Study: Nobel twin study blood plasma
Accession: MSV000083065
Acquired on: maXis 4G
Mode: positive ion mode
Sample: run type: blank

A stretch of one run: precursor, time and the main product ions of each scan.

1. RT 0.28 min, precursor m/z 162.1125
84.9589,36 / 86.9930,9 / 88.0392,13 / 97.0321,8 / 102.0525,11 / 102.0875,6 / 102.9717,6 / 103.0425,29 / 117.0616,17 / 123.1149,4 / 131.9273,6 / 133.0207,9 / 158.9992,9 / 162.1143,100

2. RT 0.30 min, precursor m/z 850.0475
203.0474,8 / 227.9220,7 / 228.9097,8 / 245.9345,10 / 248.9262,6 / 276.9744,7 / 299.9266,14 / 306.8596,7 / 328.9749,9 / 332.8118,6 / 348.9714,8 / 655.9514,6 / 675.9770,17 / 677.9879,7 / 694.6668,7 / 808.0007,100 / 808.2256,5 / 808.9994,24

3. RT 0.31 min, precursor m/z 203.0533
84.9592,64 / 97.9683,67 / 102.0902,37 / 112.9545,16 / 115.9810,15 / 117.0623,16 / 118.9424,85 / 120.9506,16 / 125.0619,26 / 136.9518,52 / 141.9620,85 / 142.9801,24 / 145.0683,18 / 154.9642,24 / 159.9658,53 / 177.9717,31 / 178.9726,32 / 203.0513,100

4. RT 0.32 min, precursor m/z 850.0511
82.9433,4 / 83.0233,4 / 164.9600,4 / 227.9224,5 / 247.9329,6 / 320.9200,5 / 347.9855,4 / 396.0673,4 / 439.9982,4 / 462.0044,5 / 515.7323,4 / 543.9579,10 / 675.9841,16 / 710.7296,4 / 807.9983,100 / 808.9969,11 / 810.0005,5 / 850.0624,11

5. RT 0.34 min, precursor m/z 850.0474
135.9788,9 / 153.9854,7 / 155.0033,8 / 228.9090,8 / 236.9586,13 / 245.9361,7 / 297.9406,8 / 299.9235,11 / 378.7492,7 / 397.0847,8 / 474.9178,7 / 556.2946,7 / 579.1292,9 / 675.9796,20 / 807.9940,100 / 809.0050,25 / 810.0139,9 / 850.0479,9

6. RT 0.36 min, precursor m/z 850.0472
143.0564,8 / 173.9934,10 / 244.9353,9 / 246.9245,9 / 416.8925,8 / 471.9593,8 / 523.9480,9 / 564.9487,8 / 619.8391,9 / 657.9725,10 / 660.7883,8 / 665.7995,8 / 675.9345,11 / 691.0040,10 / 696.0068,8 / 808.0043,100 / 808.9847,16 / 850.0393,13

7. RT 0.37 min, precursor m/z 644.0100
174.9091,9 / 242.0882,11 / 267.8813,12 / 275.1547,9 / 277.9620,10 / 281.1006,13 / 313.8791,13 / 327.3136,14 / 328.7891,8 / 341.2024,9 / 341.2391,10 / 350.7754,10 / 365.7965,9 / 419.7179,9 / 463.9645,12 / 510.9176,11 / 627.1524,14 / 644.0088,100

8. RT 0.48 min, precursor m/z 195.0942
79.0558,16 / 85.0675,36 / 97.9925,20 / 108.9869,20 / 120.0920,21 / 123.0360,18 / 130.9889,25 / 134.9880,14 / 137.0921,38 / 138.0661,100 / 149.0127,21 / 151.0979,21 / 152.9789,27 / 154.1154,21 / 165.0048,27 / 165.9853,16 / 177.9975,28 / 179.0687,22

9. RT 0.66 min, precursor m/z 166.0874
84.9590,40 / 103.0560,15 / 106.9362,14 / 118.9418,30 / 120.0797,100 / 121.9727,6 / 136.9514,18 / 138.9532,12 / 143.9992,14 / 146.9730,14 / 148.9791,18 / 155.0809,8

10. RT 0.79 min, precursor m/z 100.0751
83.0880,10 / 100.0754,100

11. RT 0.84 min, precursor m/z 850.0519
151.0122,9 / 175.9686,7 / 256.9652,7 / 292.9404,8 / 299.9097,13 / 372.9532,8 / 406.6917,7 / 431.9361,15 / 452.9520,8 / 528.9559,7 / 563.9493,12 / 583.9585,8 / 617.8074,8 / 667.3732,13 / 755.9622,8 / 808.0044,100 / 808.9978,19 / 809.0323,17

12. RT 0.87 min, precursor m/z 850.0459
83.0201,12 / 155.9770,17 / 175.9963,16 / 236.9615,15 / 245.9329,12 / 415.1070,15 / 436.9341,15 / 474.9699,17 / 516.9178,16 / 519.8176,20 / 543.9543,19 / 554.7807,13 / 610.8763,17 / 640.7008,14 / 675.9720,13 / 808.0041,100 / 808.0615,15 / 808.9747,14

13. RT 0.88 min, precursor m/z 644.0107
194.9578,16 / 246.8167,9 / 258.9196,9 / 271.0256,17 / 297.9601,14 / 298.8754,8 / 312.9425,11 / 323.0438,11 / 380.7849,9 / 413.0191,12 / 414.2452,10 / 435.9185,10 / 467.5115,9 / 485.5227,13 / 520.7095,14 / 562.0005,10 / 578.6024,14 / 644.0069,100

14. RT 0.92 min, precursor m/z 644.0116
169.0461,12 / 214.9477,8 / 298.7493,8 / 307.9331,10 / 313.0332,8 / 332.8396,8 / 347.0649,8 / 384.7796,8 / 385.9912,8 / 398.9429,12 / 503.2277,9 / 515.1848,8 / 529.4460,11 / 534.0430,14 / 584.7626,11 / 588.8818,9 / 603.1827,11 / 644.0135,100

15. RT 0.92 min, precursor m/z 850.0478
163.9500,8 / 164.9606,18 / 227.9251,12 / 236.9642,10 / 245.9345,8 / 263.9692,7 / 299.9211,9 / 302.0012,11 / 380.7510,9 / 390.0114,8 / 414.8536,8 / 424.8243,8 / 469.7046,8 / 543.9653,9 / 617.3663,8 / 808.0055,100 / 809.0068,8 / 850.0468,11

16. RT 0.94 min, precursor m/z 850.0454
120.0402,12 / 227.9257,9 / 247.9568,10 / 256.9600,11 / 267.2073,20 / 281.9446,10 / 399.2700,10 / 432.7637,11 / 468.8971,11 / 498.3691,11 / 563.9959,12 / 569.8847,9 / 635.0807,10 / 675.9734,10 / 705.3538,10 / 725.2310,12 / 808.0026,100 / 809.8224,10

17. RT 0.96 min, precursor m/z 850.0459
227.9256,12 / 233.0787,12 / 238.9619,19 / 282.8463,12 / 328.9783,16 / 370.8023,26 / 373.1242,21 / 523.9791,14 / 574.0843,12 / 576.7468,11 / 620.3173,12 / 647.7594,13 / 691.5795,14 / 788.3167,12 / 792.8765,21 / 807.9979,100 / 809.0069,26 / 810.0043,18

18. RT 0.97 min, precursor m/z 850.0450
153.9922,9 / 185.9491,8 / 225.0972,10 / 227.9222,11 / 250.9129,8 / 299.9257,17 / 498.0144,7 / 519.0600,9 / 523.1033,8 / 550.8480,8 / 560.9149,8 / 646.1863,8 / 675.9824,17 / 708.4521,8 / 807.9979,100 / 809.0019,25 / 810.0037,8 / 850.0496,13

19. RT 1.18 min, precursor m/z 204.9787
84.9589,100 / 99.9840,13 / 116.9738,15 / 117.9310,14 / 118.9427,24 / 119.0026,12 / 120.9487,12 / 123.1124,13 / 137.9568,12 / 144.0118,15 / 144.9962,19 / 145.0219,17 / 158.9707,17 / 158.9843,17 / 163.0239,31 / 178.9916,18 / 181.0437,13 / 197.0403,17

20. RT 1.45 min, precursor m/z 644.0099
233.9488,13 / 246.8046,8 / 250.8850,7 / 301.8307,10 / 310.8592,9 / 336.1955,7 / 340.2215,11 / 356.8115,9 / 384.7863,15 / 440.9349,8 / 464.0927,11 / 476.0108,7 / 492.4563,12 / 529.0710,10 / 556.1512,7 / 585.9686,11 / 601.1083,7 / 644.0074,100

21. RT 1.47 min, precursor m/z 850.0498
83.0206,14 / 178.0725,10 / 195.1348,11 / 245.0220,11 / 266.8180,10 / 272.9674,12 / 327.8281,11 / 328.9348,11 / 394.1547,10 / 570.8227,11 / 583.9672,11 / 672.0956,11 / 808.0120,100 / 808.0938,11 / 809.0148,14 / 809.9957,11 / 812.9713,11 / 846.6526,10

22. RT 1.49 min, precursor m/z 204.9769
84.9596,100 / 100.9304,19 / 118.9442,15 / 128.0251,25 / 128.9512,22 / 136.9516,15 / 145.0656,17 / 150.0098,18 / 156.9665,16 / 158.9679,16 / 163.0055,23 / 163.0288,27 / 163.9336,18 / 166.9641,16 / 177.9901,16 / 181.0047,38 / 181.0449,25 / 186.9281,20

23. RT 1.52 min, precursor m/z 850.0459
181.0844,10 / 258.9576,10 / 283.1233,13 / 289.9554,14 / 319.9297,11 / 339.9402,10 / 359.9484,17 / 464.8826,10 / 543.9719,10 / 551.2546,12 / 589.0204,15 / 622.8101,15 / 640.4959,11 / 643.2166,16 / 656.8240,11 / 675.9731,19 / 807.9971,100 / 850.0492,10

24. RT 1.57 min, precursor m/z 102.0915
88.0212,19 / 97.0303,38 / 102.0894,100

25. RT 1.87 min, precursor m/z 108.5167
77.9974,19 / 87.0040,100 / 87.0692,3 / 96.0087,24 / 99.9483,11 / 105.0372,9

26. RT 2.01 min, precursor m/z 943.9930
274.7903,10 / 290.9527,11 / 444.8360,15 / 458.8592,10 / 467.7788,11 / 471.4217,13 / 475.9927,11 / 614.3632,15 / 619.8369,11 / 646.9014,10 / 649.3792,15 / 732.7753,11 / 750.3267,10 / 795.4283,14 / 808.9749,15 / 843.2608,11 / 844.3657,13 / 943.9912,100

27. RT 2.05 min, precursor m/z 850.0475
83.0202,20 / 200.9615,17 / 209.1177,16 / 243.1432,23 / 247.9368,22 / 441.2888,16 / 445.3685,24 / 562.9183,24 / 622.0277,17 / 627.8531,19 / 631.3248,17 / 703.8512,16 / 712.7458,15 / 712.9661,18 / 788.0317,18 / 808.0082,100 / 808.9968,22 / 809.9872,25

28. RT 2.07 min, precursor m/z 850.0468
83.0221,39 / 181.9579,13 / 211.0087,13 / 231.0690,15 / 245.9389,21 / 276.9816,13 / 342.9320,14 / 416.4823,16 / 418.9439,16 / 443.8135,12 / 469.9516,15 / 472.9651,14 / 494.9445,12 / 675.4238,18 / 706.9911,15 / 711.9338,18 / 807.9964,100 / 808.3945,13

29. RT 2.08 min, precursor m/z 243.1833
84.0795,34 / 102.0923,71 / 103.0933,43 / 113.9636,69 / 123.1152,33 / 128.9540,54 / 130.9796,35 / 141.9602,74 / 159.9713,44 / 173.1255,36 / 179.0229,42 / 185.9975,39 / 193.1399,100 / 197.0080,40 / 202.1056,96 / 215.1476,65 / 218.9799,37 / 221.0344,34

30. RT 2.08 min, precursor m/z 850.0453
133.9835,17 / 182.9695,14 / 209.9478,11 / 266.9286,23 / 287.9933,11 / 292.3667,18 / 304.8754,12 / 367.0144,12 / 431.9259,12 / 523.9091,13 / 677.0136,25 / 694.3260,13 / 698.7650,15 / 729.9703,16 / 807.9989,100 / 808.4977,12 / 809.0067,20 / 850.0504,21
